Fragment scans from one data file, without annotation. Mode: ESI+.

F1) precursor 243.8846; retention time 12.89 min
(201.9977, 999)
(213.0767, 611)

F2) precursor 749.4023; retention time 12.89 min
(101.0613, 63)
(105.0703, 56)
(131.0711, 51)
(158.9714, 63)
(243.1079, 56)
(461.2794, 56)
(545.3157, 61)
(581.0771, 53)
(582.0831, 60)
(609.3307, 68)
(707.4453, 56)
(725.4427, 72)
(737.4093, 55)
(744.4637, 145)
(745.4428, 71)
(746.4657, 76)
(747.1523, 55)
(747.3770, 58)
(747.5239, 80)
(749.4045, 408)
(749.4088, 999)
(749.4131, 889)

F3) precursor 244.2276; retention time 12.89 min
(144.0850, 209)
(158.0979, 423)
(158.9953, 163)
(160.1131, 158)
(172.1115, 224)
(172.1157, 372)
(172.1178, 265)
(174.1305, 336)
(183.1763, 250)
(184.2086, 382)
(186.1289, 280)
(198.2199, 372)
(198.2243, 387)
(198.2266, 148)
(244.2278, 999)
(244.2303, 509)

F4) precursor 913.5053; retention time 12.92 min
(569.3886, 325)
(603.4703, 240)
(673.4608, 449)
(711.1995, 426)
(727.8837, 194)
(785.6607, 434)
(911.4849, 341)
(911.5040, 596)
(911.5278, 217)
(913.5042, 999)

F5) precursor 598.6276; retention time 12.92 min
(570.2977, 21)
(598.6275, 262)
(598.6314, 999)
(598.6353, 399)

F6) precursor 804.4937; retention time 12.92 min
(105.0703, 312)
(105.0719, 999)
(105.0735, 186)
(106.0754, 141)
(131.0873, 121)
(133.0906, 146)
(150.1027, 126)
(223.1158, 108)
(499.2627, 83)
(527.1912, 99)
(638.4108, 94)
(735.4024, 128)
(736.3497, 70)
(787.4556, 141)
(796.4031, 58)
(801.5041, 101)
(802.4797, 63)
(804.4865, 413)
(804.4909, 135)
(804.4954, 115)
(804.4999, 112)
(804.5044, 281)

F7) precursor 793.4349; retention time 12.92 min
(118.9744, 152)
(478.2534, 154)
(533.3884, 86)
(545.3009, 66)
(575.1194, 60)
(587.3220, 128)
(654.8417, 43)
(791.2828, 88)
(791.7941, 143)
(793.4269, 182)
(793.4313, 223)
(793.4358, 253)
(793.4402, 999)
(793.4447, 315)

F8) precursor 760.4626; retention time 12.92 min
(95.0483, 99)
(105.0671, 130)
(105.0703, 434)
(105.0719, 999)
(105.0735, 211)
(131.0855, 93)
(133.0906, 263)
(147.0842, 85)
(149.0976, 105)
(199.1331, 100)
(225.1338, 125)
(295.1848, 96)
(371.1700, 87)
(626.4016, 85)
(639.3135, 120)
(745.4515, 122)
(757.4725, 139)
(760.4547, 289)
(760.4590, 241)
(760.4634, 276)
(760.4677, 190)
(760.4720, 382)

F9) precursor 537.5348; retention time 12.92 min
(281.2964, 239)
(281.3309, 148)
(282.2753, 160)
(282.2859, 192)
(282.2992, 262)
(299.3069, 468)
(299.3124, 123)
(300.3112, 118)
(301.2978, 125)
(520.5181, 204)
(537.5315, 904)
(537.5388, 999)

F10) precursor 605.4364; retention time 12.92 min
(97.1038, 271)
(111.0809, 230)
(343.2557, 184)
(376.3667, 87)
(603.4237, 142)
(605.4323, 226)
(605.4362, 776)
(605.4401, 133)
(605.4440, 999)

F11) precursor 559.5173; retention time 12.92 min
(103.1323, 89)
(559.5183, 999)
(559.5221, 355)

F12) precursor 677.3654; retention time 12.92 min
(96.0183, 83)
(111.0410, 78)
(137.0650, 87)
(142.0643, 87)
(143.0681, 78)
(155.0744, 87)
(270.8260, 119)
(311.2061, 69)
(455.2444, 67)
(493.1939, 78)
(609.3112, 75)
(609.3386, 188)
(609.3502, 67)
(644.1413, 66)
(647.4343, 67)
(673.4608, 95)
(675.3239, 100)
(677.3582, 430)
(677.3624, 269)
(677.3665, 221)
(677.3705, 999)
(677.3747, 404)

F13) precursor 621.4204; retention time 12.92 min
(119.0848, 96)
(133.0870, 132)
(147.0823, 85)
(177.1147, 138)
(226.9561, 85)
(228.2052, 98)
(229.1420, 69)
(277.2139, 102)
(278.2225, 100)
(486.3638, 80)
(495.1963, 72)
(553.2413, 86)
(603.4160, 111)
(603.4548, 105)
(604.4140, 121)
(619.3970, 127)
(619.4324, 82)
(619.4442, 150)
(619.4561, 91)
(621.4123, 693)
(621.4241, 999)

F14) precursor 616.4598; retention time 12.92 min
(175.0994, 205)
(179.1182, 383)
(217.1046, 322)
(309.1966, 189)
(345.2407, 289)
(345.2612, 61)
(505.2087, 83)
(599.3856, 289)
(599.4359, 688)
(600.4461, 300)
(614.3497, 239)
(614.4515, 144)
(614.4868, 405)
(614.4985, 316)
(616.4587, 694)
(616.4626, 560)
(616.4666, 999)

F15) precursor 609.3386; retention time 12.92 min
(105.0347, 8)
(133.0888, 8)
(272.1357, 9)
(299.1047, 6)
(455.2411, 7)
(490.3029, 11)
(562.3178, 7)
(607.4130, 5)
(609.3386, 246)
(609.3424, 999)
(609.3463, 666)

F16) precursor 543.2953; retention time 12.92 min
(99.1198, 121)
(142.9415, 115)
(144.1400, 187)
(146.1180, 53)
(177.1168, 64)
(287.2620, 101)
(408.1557, 138)
(419.2961, 31)
(525.4003, 113)
(525.4039, 49)
(526.4150, 115)
(541.4589, 105)
(543.2916, 298)
(543.2953, 999)
(543.2990, 261)
(543.3027, 197)

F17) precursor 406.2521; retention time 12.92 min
(118.0678, 33)
(119.0848, 81)
(119.0865, 140)
(119.0951, 114)
(134.1043, 48)
(181.0905, 65)
(195.1063, 30)
(196.1097, 66)
(196.1141, 187)
(196.1163, 68)
(196.1274, 70)
(211.1388, 38)
(390.2233, 40)
(390.2421, 65)
(406.2487, 148)
(406.2520, 463)
(406.2551, 999)

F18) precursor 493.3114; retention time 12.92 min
(98.0357, 41)
(111.0426, 58)
(127.0373, 47)
(142.0624, 47)
(155.0725, 68)
(357.2019, 36)
(411.2167, 18)
(432.0207, 29)
(493.3097, 155)
(493.3132, 706)
(493.3167, 999)

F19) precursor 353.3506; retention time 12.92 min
(97.1022, 175)
(111.1159, 59)
(169.1371, 161)
(297.2900, 134)
(310.3453, 137)
(336.3259, 113)
(336.3288, 153)
(353.3536, 999)

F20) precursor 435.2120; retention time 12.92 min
(101.0613, 181)
(115.0735, 204)
(115.0769, 635)
(115.0786, 585)
(149.0938, 364)
(299.1347, 181)
(321.1416, 99)
(321.1444, 548)
(321.1472, 186)
(321.1529, 134)
(322.1562, 178)
(324.1532, 32)
(369.1664, 160)
(379.2140, 186)
(435.2093, 291)
(435.2126, 999)
(435.2159, 250)

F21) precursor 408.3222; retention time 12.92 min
(98.0591, 52)
(98.0623, 232)
(107.0869, 145)
(109.1028, 85)
(126.1075, 157)
(142.9415, 132)
(168.1582, 163)
(198.1531, 476)
(198.1554, 165)
(211.1825, 147)
(212.1757, 118)
(212.1849, 207)
(222.1914, 110)
(225.1978, 161)
(261.8950, 64)
(340.1652, 89)
(367.1652, 87)
(406.2806, 124)
(408.3185, 656)
(408.3217, 499)
(408.3249, 728)
(408.3281, 999)

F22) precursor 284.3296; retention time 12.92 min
(284.2994, 57)
(284.3020, 126)
(284.3313, 828)
(284.3340, 999)
(284.3367, 451)
(284.3393, 221)

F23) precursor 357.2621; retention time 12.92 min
(119.0727, 40)
(119.1314, 16)
(315.1941, 49)
(357.2646, 999)

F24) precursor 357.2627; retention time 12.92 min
(357.1930, 36)
(357.2318, 29)
(357.2617, 999)
(357.2646, 748)
(357.2676, 344)
(357.2706, 203)

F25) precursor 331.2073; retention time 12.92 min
(99.0821, 99)
(132.9885, 130)
(191.0747, 61)
(205.0977, 99)
(247.0711, 93)
(253.0132, 197)
(256.0638, 92)
(331.2073, 400)
(331.2102, 999)

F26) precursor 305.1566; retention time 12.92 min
(168.9583, 10)
(170.9690, 55)
(243.0242, 51)
(275.1209, 22)
(305.1585, 999)

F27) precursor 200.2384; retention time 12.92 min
(116.1439, 30)
(116.1456, 72)
(200.2385, 209)
(200.2407, 999)

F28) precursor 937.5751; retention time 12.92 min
(105.0735, 999)
(131.0892, 260)
(132.0753, 260)
(133.0888, 627)
(135.0815, 342)
(145.0692, 112)
(366.7807, 173)
(458.3517, 454)
(500.2730, 260)
(754.2531, 212)
(823.3627, 121)
(934.7612, 48)
(935.4377, 246)
(935.6891, 130)

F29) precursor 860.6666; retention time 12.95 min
(99.1135, 71)
(111.1192, 110)
(113.1339, 83)
(133.0888, 75)
(141.1692, 85)
(161.1245, 89)
(177.1105, 83)
(199.1800, 112)
(199.1889, 72)
(200.2363, 404)
(200.2385, 488)
(200.2407, 999)
(200.2430, 469)
(201.2393, 188)
(201.2483, 104)
(219.0649, 90)
(249.9409, 75)
(723.4947, 75)
(791.5895, 85)
(860.6637, 104)
(860.6683, 218)
(860.6730, 141)

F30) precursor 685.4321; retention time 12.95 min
(97.1038, 74)
(685.4226, 159)
(685.4391, 999)

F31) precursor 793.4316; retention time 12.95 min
(143.0927, 57)
(172.0556, 65)
(289.2339, 68)
(306.8226, 42)
(523.2834, 39)
(553.1558, 91)
(574.0702, 70)
(592.1188, 54)
(625.2788, 51)
(631.3591, 27)
(657.1285, 45)
(668.3076, 16)
(675.3773, 51)
(777.3159, 46)
(791.2828, 43)
(791.3939, 48)
(791.4162, 84)
(791.5095, 61)
(793.4224, 390)
(793.4313, 367)
(793.4358, 999)
(793.4402, 316)

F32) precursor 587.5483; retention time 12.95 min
(128.1458, 61)
(130.0473, 9)
(130.1608, 359)
(200.2407, 34)
(271.3151, 67)
(439.3830, 20)
(546.2903, 22)
(585.5349, 46)
(587.5518, 999)

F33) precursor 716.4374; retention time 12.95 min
(105.0687, 366)
(105.0703, 458)
(105.0719, 708)
(105.0735, 240)
(105.0784, 153)
(106.0705, 91)
(106.0738, 91)
(106.0770, 129)
(121.0675, 122)
(121.0693, 85)
(133.0870, 185)
(133.0888, 207)
(225.1195, 159)
(271.1746, 111)
(633.2307, 114)
(699.4108, 101)
(699.4234, 111)
(716.4306, 307)
(716.4348, 413)
(716.4391, 999)
(716.4433, 572)
(716.4475, 353)

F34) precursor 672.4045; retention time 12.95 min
(105.0687, 240)
(105.0703, 999)
(105.0719, 286)
(105.0735, 417)
(106.0770, 204)
(121.0658, 588)
(121.0675, 269)
(133.0851, 506)
(133.0888, 660)
(147.0823, 256)
(149.0996, 292)
(380.2549, 200)
(479.1108, 204)
(652.4823, 224)
(655.3635, 253)
(655.3797, 220)
(655.3837, 493)
(655.3959, 407)
(664.4648, 204)
(669.4152, 224)
(672.4032, 316)
(672.4114, 739)

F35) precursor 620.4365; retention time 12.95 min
(107.0869, 166)
(119.0555, 124)
(133.0833, 161)
(133.0870, 84)
(178.1193, 142)
(184.1121, 87)
(186.2259, 133)
(277.2191, 131)
(484.2542, 101)
(486.2453, 152)
(495.3018, 100)
(507.1429, 122)
(534.0930, 107)
(603.4120, 94)
(603.4160, 430)
(603.4509, 128)
(604.4101, 103)
(604.4140, 121)
(604.4373, 91)
(620.4357, 410)
(620.4397, 700)
(620.4436, 999)

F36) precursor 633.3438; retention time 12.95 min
(111.0393, 105)
(111.0443, 57)
(112.0524, 69)
(127.0373, 49)
(141.0565, 66)
(159.0671, 72)
(179.0886, 75)
(227.1299, 60)
(429.2628, 50)
(437.1565, 46)
(479.0900, 88)
(483.1872, 57)
(495.1400, 47)
(496.1462, 74)
(496.2694, 54)
(499.2521, 70)
(537.3300, 45)
(631.4147, 47)
(633.3381, 418)
(633.3420, 999)
(633.3460, 692)
(633.3500, 331)

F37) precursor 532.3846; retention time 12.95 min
(119.0900, 128)
(121.0640, 350)
(147.0842, 153)
(221.1397, 121)
(233.1952, 111)
(277.2086, 193)
(278.2199, 182)
(404.2383, 130)
(407.1283, 113)
(433.2599, 126)
(514.8588, 149)
(515.3537, 346)
(515.3645, 488)
(516.3515, 209)
(516.4449, 113)
(532.3925, 999)

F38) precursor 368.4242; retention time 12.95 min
(368.3865, 32)
(368.3925, 70)
(368.3956, 24)
(368.4290, 999)

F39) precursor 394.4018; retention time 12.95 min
(122.0991, 333)
(130.1626, 246)
(131.1670, 260)
(134.0988, 506)
(135.1017, 333)
(350.1852, 221)
(394.4050, 999)

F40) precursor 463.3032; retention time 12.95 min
(111.0443, 274)
(141.0565, 325)
(146.9137, 182)
(179.1098, 297)
(260.1232, 91)
(265.1812, 87)
(349.1008, 52)
(380.1532, 278)
(397.1999, 40)
(430.3013, 115)
(463.2977, 511)
(463.3011, 484)
(463.3045, 999)
(463.3079, 844)

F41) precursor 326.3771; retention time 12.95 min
(186.1677, 47)
(326.3763, 357)
(326.3791, 999)
(326.3820, 694)

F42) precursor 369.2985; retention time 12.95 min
(142.9434, 86)
(227.2561, 97)
(270.3165, 100)
(369.3000, 999)

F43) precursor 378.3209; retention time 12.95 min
(145.1225, 999)
(146.1084, 388)
(161.0985, 610)
(183.1528, 278)
(277.1297, 867)
(299.0883, 382)
(321.1501, 375)
(337.0769, 153)
(344.2314, 493)

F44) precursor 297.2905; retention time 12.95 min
(97.1038, 189)
(97.1084, 162)
(98.1092, 64)
(114.1278, 72)
(186.2238, 207)
(186.2302, 197)
(187.2279, 122)
(199.1866, 125)
(212.2402, 223)
(254.2867, 271)
(254.2917, 183)
(297.2873, 215)
(297.2927, 999)

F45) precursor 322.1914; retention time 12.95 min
(105.0622, 241)
(108.0588, 166)
(119.0641, 191)
(121.0519, 195)
(121.0849, 244)
(122.0607, 253)
(122.0624, 205)
(136.0770, 389)
(136.0788, 611)
(145.0921, 234)
(155.0705, 188)
(159.1069, 229)
(160.1151, 210)
(160.1171, 297)
(161.1225, 200)
(191.1490, 183)
(195.1063, 171)
(196.1163, 321)
(209.1253, 171)
(322.1902, 384)
(322.1931, 688)
(322.1959, 999)

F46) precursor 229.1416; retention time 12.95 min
(123.0473, 76)
(168.0824, 37)
(229.1420, 835)
(229.1444, 999)

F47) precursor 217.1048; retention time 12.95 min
(204.0219, 47)
(217.1069, 999)

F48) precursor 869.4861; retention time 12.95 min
(155.0705, 324)
(239.1743, 187)
(867.3805, 252)
(867.4736, 368)
(867.4968, 274)
(869.4854, 999)

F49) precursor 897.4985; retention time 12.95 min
(105.0719, 65)
(703.0724, 51)
(729.4065, 52)
(763.4296, 64)
(858.2454, 37)
(859.6487, 44)
(894.5558, 57)
(895.4541, 53)
(895.5013, 49)
(897.5028, 999)

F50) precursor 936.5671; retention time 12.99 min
(101.0597, 270)
(105.0703, 362)
(105.0719, 793)
(105.0735, 752)
(106.0754, 270)
(117.0962, 289)
(133.0870, 623)
(133.1034, 156)
(147.0823, 220)
(148.0844, 275)
(175.0973, 339)
(177.1168, 321)
(554.4016, 215)
(639.1257, 229)
(684.9965, 225)
(767.4912, 101)
(936.5546, 935)
(936.5594, 500)
(936.5642, 261)
(936.5691, 188)
(936.5739, 912)
(936.5787, 999)

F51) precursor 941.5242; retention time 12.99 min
(131.0711, 207)
(176.1171, 122)
(442.8347, 72)
(636.4717, 82)
(652.4661, 237)
(751.1359, 220)
(775.4973, 115)
(808.5300, 102)
(819.2642, 161)
(830.3925, 125)
(872.3488, 118)
(875.4227, 102)
(939.4149, 158)
(939.4633, 82)
(939.5699, 105)
(941.5181, 693)
(941.5327, 999)

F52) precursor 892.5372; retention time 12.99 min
(105.0719, 717)
(105.0752, 258)
(115.0769, 251)
(131.0729, 185)
(131.0892, 160)
(133.0870, 999)
(133.0888, 292)
(147.0842, 480)
(177.1168, 226)
(192.0677, 282)
(215.0651, 104)
(609.3424, 178)
(779.4630, 202)
(823.4444, 90)
(889.6235, 84)
(890.5287, 292)
(890.5570, 94)
(892.5246, 174)
(892.5341, 355)
(892.5388, 815)
(892.5435, 773)
(892.5482, 289)

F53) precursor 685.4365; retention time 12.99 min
(496.4384, 32)
(508.4854, 33)
(619.4954, 47)
(625.1959, 19)
(683.5787, 60)
(685.4268, 161)
(685.4350, 842)
(685.4391, 999)
(685.4433, 334)

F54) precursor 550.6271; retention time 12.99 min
(549.7307, 23)
(550.6054, 12)
(550.6277, 793)
(550.6314, 999)
(550.6351, 891)
(550.6425, 135)

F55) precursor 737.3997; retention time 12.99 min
(109.1045, 85)
(111.0410, 95)
(126.0667, 41)
(156.0797, 67)
(156.0816, 60)
(164.9218, 80)
(569.3132, 44)
(571.4493, 41)
(587.3296, 50)
(611.0366, 45)
(671.4160, 49)
(735.3938, 85)
(735.3981, 103)
(735.4024, 136)
(735.4109, 55)
(735.4752, 46)
(735.4838, 55)
(735.5309, 59)
(737.3964, 125)
(737.4008, 274)
(737.4050, 999)
(737.4093, 329)

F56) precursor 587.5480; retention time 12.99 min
(101.0740, 57)
(129.1029, 95)
(130.1608, 219)
(130.1644, 173)
(139.1132, 105)
(201.2415, 35)
(585.4775, 78)
(587.5479, 999)
(587.5556, 924)

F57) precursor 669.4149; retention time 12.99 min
(101.0613, 957)
(101.0629, 549)
(102.0646, 131)
(105.0703, 210)
(133.0888, 170)
(173.1164, 282)
(173.1185, 129)
(173.1206, 352)
(173.1227, 212)
(174.1242, 173)
(174.1263, 127)
(245.1771, 122)
(318.2370, 107)
(543.2916, 120)
(543.9327, 135)
(651.4695, 129)
(667.4540, 111)
(667.4581, 133)
(669.4111, 159)
(669.4152, 442)
(669.4193, 599)
(669.4233, 999)

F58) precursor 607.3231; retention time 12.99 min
(101.0740, 97)
(141.0509, 173)
(155.1079, 108)
(200.2430, 99)
(212.1481, 178)
(239.0888, 121)
(525.4547, 107)
(529.4068, 114)
(535.3647, 111)
(553.3082, 107)
(591.4384, 89)
(591.4423, 85)
(605.3973, 92)
(605.4401, 127)
(605.4440, 133)
(605.4517, 124)
(605.4750, 108)
(605.5450, 92)
(607.3196, 335)
(607.3235, 809)
(607.3274, 999)
(607.3312, 342)

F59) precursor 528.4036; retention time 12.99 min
(129.1118, 38)
(130.0509, 27)
(130.1085, 67)
(130.1608, 999)
(131.1615, 95)
(131.1652, 80)
(293.2657, 55)
(401.2635, 42)
(428.2125, 48)
(449.1052, 22)

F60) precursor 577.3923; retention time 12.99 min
(105.0703, 33)
(121.0658, 79)
(147.0804, 112)
(235.0958, 19)
(277.2165, 84)
(441.1835, 76)
(441.2333, 33)
(441.2797, 46)
(477.0273, 84)
(509.9546, 33)
(558.3900, 79)
(559.3763, 95)
(559.3875, 152)
(560.3896, 68)
(575.4151, 77)
(577.3955, 999)

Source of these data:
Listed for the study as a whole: Penicillium atramentosum, Vibrio cholerae O1 biovar El Tor
Acquired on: timsTOF fleX
Preparation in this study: LC-TIMS-MS/MS and MALDI-TIMS-qTOF imaging on a timsTOF fleX; samples at 1 mg/mL in methanol.
Method: timsTOF fleX
Project: TIMSCONVERT Raw Data LC-TIMS-MS/MS MALDI-TIMS-qTOF-DD MAALDI-TIMS-qTOF-IMS
Keywords: timsconvert, penicillium, vibrio cholerae
